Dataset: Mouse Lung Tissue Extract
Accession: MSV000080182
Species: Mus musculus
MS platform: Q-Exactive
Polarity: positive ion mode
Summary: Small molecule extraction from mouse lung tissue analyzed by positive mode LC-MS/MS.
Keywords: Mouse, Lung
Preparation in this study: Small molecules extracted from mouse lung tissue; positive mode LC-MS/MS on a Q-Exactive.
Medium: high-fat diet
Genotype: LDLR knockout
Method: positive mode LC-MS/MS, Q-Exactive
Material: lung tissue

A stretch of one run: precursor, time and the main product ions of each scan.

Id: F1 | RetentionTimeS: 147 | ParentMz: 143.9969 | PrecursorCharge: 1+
62.929=0.06 71.049=0.07 84.960=0.46 97.008=0.08 99.044=0.32 100.112=0.21 102.970=0.17 120.024=0.06
120.981=0.12 121.966=0.42 122.019=1.00 127.039=0.08

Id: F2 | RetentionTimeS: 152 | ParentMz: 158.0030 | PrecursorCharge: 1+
55.935=0.22 72.938=0.06 78.998=0.04 88.969=0.05 90.949=0.06 97.008=0.36 106.992=0.26 107.951=0.04
108.960=0.03 113.964=0.07 125.003=1.00 125.961=0.06 128.951=0.18 131.976=0.06 135.946=0.12 146.962=0.22
153.956=0.10

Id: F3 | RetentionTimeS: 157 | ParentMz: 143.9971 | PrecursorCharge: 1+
62.929=0.05 71.049=0.07 84.960=0.41 97.008=0.08 99.044=0.26 100.112=0.23 102.970=0.15 120.024=0.05
120.981=0.12 121.966=0.46 122.019=1.00 127.039=0.06

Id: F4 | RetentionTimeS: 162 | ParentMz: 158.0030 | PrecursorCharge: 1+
55.935=0.22 72.937=0.05 78.998=0.04 88.969=0.05 90.948=0.05 97.008=0.39 106.992=0.32 107.951=0.04
113.964=0.07 125.003=1.00 125.961=0.08 128.951=0.22 131.974=0.07 135.946=0.11 146.962=0.25 153.956=0.12

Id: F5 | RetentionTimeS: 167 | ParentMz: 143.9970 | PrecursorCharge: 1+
56.965=0.04 62.929=0.06 71.049=0.07 84.960=0.43 97.008=0.09 99.044=0.29 100.112=0.27 102.970=0.16
103.957=0.04 120.024=0.05 120.981=0.13 121.966=0.47 122.019=1.00 127.039=0.08

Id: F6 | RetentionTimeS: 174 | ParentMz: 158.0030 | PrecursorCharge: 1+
55.935=0.22 72.937=0.05 78.997=0.04 88.968=0.04 90.948=0.07 97.008=0.35 106.992=0.27 108.959=0.03
113.964=0.06 125.003=1.00 125.961=0.06 128.951=0.20 131.975=0.06 135.946=0.11 146.962=0.24 153.956=0.12

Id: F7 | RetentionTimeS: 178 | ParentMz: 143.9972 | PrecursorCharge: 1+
56.965=0.03 62.929=0.07 71.049=0.07 84.960=0.46 88.024=0.05 97.008=0.09 99.044=0.30 100.112=0.31
102.970=0.17 116.973=0.03 120.025=0.04 120.981=0.12 121.966=0.54 122.019=1.00 127.039=0.06 134.013=0.03

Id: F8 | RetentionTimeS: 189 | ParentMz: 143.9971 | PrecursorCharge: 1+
62.929=0.08 71.049=0.08 79.018=0.04 84.960=0.41 88.023=0.06 97.008=0.08 99.044=0.32 100.112=0.28
102.970=0.15 103.955=0.04 116.972=0.03 120.024=0.06 120.981=0.12 121.966=0.61 122.019=1.00 127.039=0.08

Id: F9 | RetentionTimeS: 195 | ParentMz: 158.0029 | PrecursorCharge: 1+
55.935=0.28 72.937=0.06 88.969=0.04 90.948=0.09 97.008=0.38 106.992=0.28 107.951=0.05 108.960=0.03
113.964=0.07 117.960=0.05 125.003=1.00 125.961=0.09 128.951=0.29 131.975=0.08 135.946=0.13 146.961=0.27
153.956=0.14

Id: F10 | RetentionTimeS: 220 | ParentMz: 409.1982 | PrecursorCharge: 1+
62.089=0.05 239.062=0.09 257.073=0.11 391.186=0.47 392.193=0.08 409.204=1.00

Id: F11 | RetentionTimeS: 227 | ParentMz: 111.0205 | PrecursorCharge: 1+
56.965=0.10 72.938=0.03 77.999=0.04 79.019=0.04 87.004=0.92 88.004=0.88 89.002=0.37 90.949=0.05
96.009=0.26 97.010=1.00 98.007=0.59 106.015=0.14 107.014=0.03

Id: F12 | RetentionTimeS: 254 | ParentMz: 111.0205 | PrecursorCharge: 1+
56.965=0.08 60.045=0.03 79.018=0.04 87.004=0.75 88.004=0.87 89.002=0.41 96.009=0.17 97.010=1.00
98.007=0.48 106.015=0.10 107.013=0.05

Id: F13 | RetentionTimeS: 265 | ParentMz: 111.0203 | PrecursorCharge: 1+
56.965=0.07 87.004=0.59 88.004=0.88 89.002=0.45 96.009=0.12 97.010=1.00 98.007=0.48 106.015=0.10
107.012=0.05

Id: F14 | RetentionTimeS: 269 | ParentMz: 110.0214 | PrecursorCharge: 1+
56.965=0.04 77.999=0.03 86.007=0.04 87.004=1.00 88.004=0.59 89.002=0.04 96.009=0.19 97.010=0.75
98.007=0.05 106.015=0.07

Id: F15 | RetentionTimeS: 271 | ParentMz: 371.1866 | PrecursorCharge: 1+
142.123=1.00 143.126=0.09

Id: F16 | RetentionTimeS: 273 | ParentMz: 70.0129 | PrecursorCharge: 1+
56.965=1.00 67.510=0.20

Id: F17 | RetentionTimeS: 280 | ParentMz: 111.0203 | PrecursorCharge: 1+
56.965=0.05 87.004=0.49 88.004=0.83 89.002=0.42 96.009=0.11 97.010=1.00 98.007=0.47 106.015=0.08
107.013=0.05

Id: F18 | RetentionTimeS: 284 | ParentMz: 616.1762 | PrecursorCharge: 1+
498.150=0.12 499.153=0.05 557.163=0.55 558.166=0.25 559.169=0.03 616.176=1.00

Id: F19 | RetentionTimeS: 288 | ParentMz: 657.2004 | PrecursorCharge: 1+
498.150=0.05 557.163=0.36 558.166=0.17 616.176=1.00 617.179=0.47 618.181=0.07

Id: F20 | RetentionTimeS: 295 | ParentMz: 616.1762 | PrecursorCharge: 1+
498.150=0.12 499.153=0.05 557.163=0.50 558.166=0.24 559.168=0.04 616.176=1.00

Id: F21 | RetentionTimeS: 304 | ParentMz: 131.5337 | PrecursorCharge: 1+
86.096=0.17 87.004=0.15 88.004=0.96 89.002=0.46 97.010=1.00 98.007=0.49 106.015=0.11 107.013=0.05
113.964=0.04 115.964=0.23 116.972=0.06 117.960=0.09 118.968=0.03 122.019=0.03

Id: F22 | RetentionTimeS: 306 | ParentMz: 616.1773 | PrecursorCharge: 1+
122.061=0.03 140.072=0.02 184.076=0.02 188.092=0.07 220.040=0.02 313.273=0.16 314.282=0.03 498.150=0.11
499.154=0.04 514.301=0.02 532.315=0.03 557.163=0.51 558.166=0.23 559.179=0.02 616.176=1.00

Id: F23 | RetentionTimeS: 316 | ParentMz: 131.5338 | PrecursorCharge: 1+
78.999=0.03 86.096=0.11 87.004=0.09 88.004=1.00 89.002=0.50 97.010=0.99 98.007=0.49 100.014=0.03
106.015=0.08 107.013=0.04 115.964=0.23 116.972=0.05 117.960=0.10

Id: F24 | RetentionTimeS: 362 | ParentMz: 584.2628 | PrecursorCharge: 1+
211.086=0.04 227.118=0.09 269.103=0.03 271.107=0.05 271.143=0.04 286.130=0.32 287.134=0.06 297.122=0.04
299.138=1.00 300.141=0.20 584.262=0.08

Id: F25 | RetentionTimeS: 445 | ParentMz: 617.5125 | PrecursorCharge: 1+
617.511=1.00

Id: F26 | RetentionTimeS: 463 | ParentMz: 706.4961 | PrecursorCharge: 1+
86.096=0.11 125.000=0.04 184.073=1.00 185.077=0.07 439.204=0.06 495.267=0.11 551.329=0.06 607.391=0.05
663.454=0.04

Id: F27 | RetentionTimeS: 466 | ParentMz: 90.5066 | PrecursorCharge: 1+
57.935=0.17 59.931=0.07 72.937=0.05 74.938=0.04 84.946=0.06 87.004=0.11 88.004=1.00 89.002=0.44

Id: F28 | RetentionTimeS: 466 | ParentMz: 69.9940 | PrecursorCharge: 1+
54.034=0.12 55.935=0.12 56.965=1.00 57.935=0.66 59.931=0.31 67.510=0.21

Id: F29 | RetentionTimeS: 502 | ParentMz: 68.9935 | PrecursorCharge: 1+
56.965=1.00

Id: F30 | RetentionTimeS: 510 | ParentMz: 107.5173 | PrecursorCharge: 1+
67.935=0.30 72.937=0.03 77.001=0.04 79.054=0.03 85.007=0.04 86.006=1.00 88.004=0.06 90.948=0.03
95.012=0.22 97.009=0.11

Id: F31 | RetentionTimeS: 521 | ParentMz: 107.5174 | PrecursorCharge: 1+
67.935=0.18 72.937=0.03 77.002=0.03 79.054=0.03 85.007=0.07 86.006=1.00 88.004=0.04 95.012=0.24
97.009=0.08

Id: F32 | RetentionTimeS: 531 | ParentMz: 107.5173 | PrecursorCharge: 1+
67.935=0.17 85.007=0.05 86.006=1.00 88.004=0.04 95.012=0.21 97.009=0.11

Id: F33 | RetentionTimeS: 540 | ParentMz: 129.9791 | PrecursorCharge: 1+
71.930=0.11 72.937=0.75 86.096=0.60 87.005=0.04 87.101=0.04 88.004=0.15 88.022=0.07 89.002=0.10
89.940=0.07 90.903=0.16 90.948=0.60 97.009=0.25 98.007=0.14 99.003=0.50 107.950=0.13 108.958=0.30
113.964=0.51 114.092=0.03 115.964=0.05 122.019=1.00 125.961=0.32
